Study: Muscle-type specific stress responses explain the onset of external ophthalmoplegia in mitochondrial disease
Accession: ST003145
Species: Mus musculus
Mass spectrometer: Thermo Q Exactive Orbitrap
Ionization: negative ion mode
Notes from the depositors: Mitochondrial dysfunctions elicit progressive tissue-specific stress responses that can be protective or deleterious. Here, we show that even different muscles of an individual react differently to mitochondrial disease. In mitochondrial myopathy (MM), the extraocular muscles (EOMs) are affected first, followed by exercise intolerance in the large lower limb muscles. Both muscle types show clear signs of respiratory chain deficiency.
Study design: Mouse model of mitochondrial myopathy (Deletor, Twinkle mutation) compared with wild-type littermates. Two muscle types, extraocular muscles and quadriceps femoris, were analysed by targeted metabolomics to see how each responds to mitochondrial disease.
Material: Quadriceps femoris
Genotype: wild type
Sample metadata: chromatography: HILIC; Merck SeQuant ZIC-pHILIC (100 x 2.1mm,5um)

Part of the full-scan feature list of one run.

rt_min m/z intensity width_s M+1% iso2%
1.31 237.124 3.8e5 57 - -
1.31 250.940 3.2e5 11 - -
1.31 103.015 2.2e5 12 - -
1.33 347.886 5.3e5 27 - -
1.37 56.996 3.6e6 8 - -
1.44 56.996 3.9e6 8 - -
1.44 121.030 3.5e5 20 - -
1.46 60.980 7.0e6 7 - -
1.46 121.041 2.6e5 24 - -
1.54 334.896 1.0e6 33 - -
1.58 378.886 1.9e5 7 - -
1.60 61.005 7.8e6 5 - -
1.60 400.868 9.7e5 37 - -
1.62 312.914 5.0e5 37 - -
1.66 56.996 3.9e6 37 - -
1.66 75.009 3.1e5 13 - -
1.68 356.904 4.7e5 22 - -
1.68 91.040 4.2e5 43 - -
1.74 61.006 6.9e6 7 - -
1.78 311.296 2.1e6 15 - -
1.80 60.989 1.3e6 28 - -
1.82 124.002 8.9e5 64 - -
1.84 311.169 3.6e6 13 - -
1.84 567.537 1.0e6 10 - -
1.86 255.244 7.6e6 16 - -
1.86 255.215 5.5e6 16 - -
1.86 281.249 3.8e6 16 - -
1.86 325.185 3.4e6 10 - -
1.86 540.507 2.8e6 9 - -
1.86 265.148 2.3e6 9 - -
1.86 339.200 1.6e6 14 - -
1.86 525.488 1.2e6 10 - -
1.86 325.275 1.1e6 12 - -
1.86 112.052 9.1e5 9 - -
1.86 402.269 7.6e5 9 - -
1.86 267.233 7.6e5 16 - -
1.86 312.299 6.9e5 11 - -
1.86 70.818 5.4e5 7 - -
1.88 285.243 1.4e6 16 - -
1.88 301.238 9.1e5 9 - -
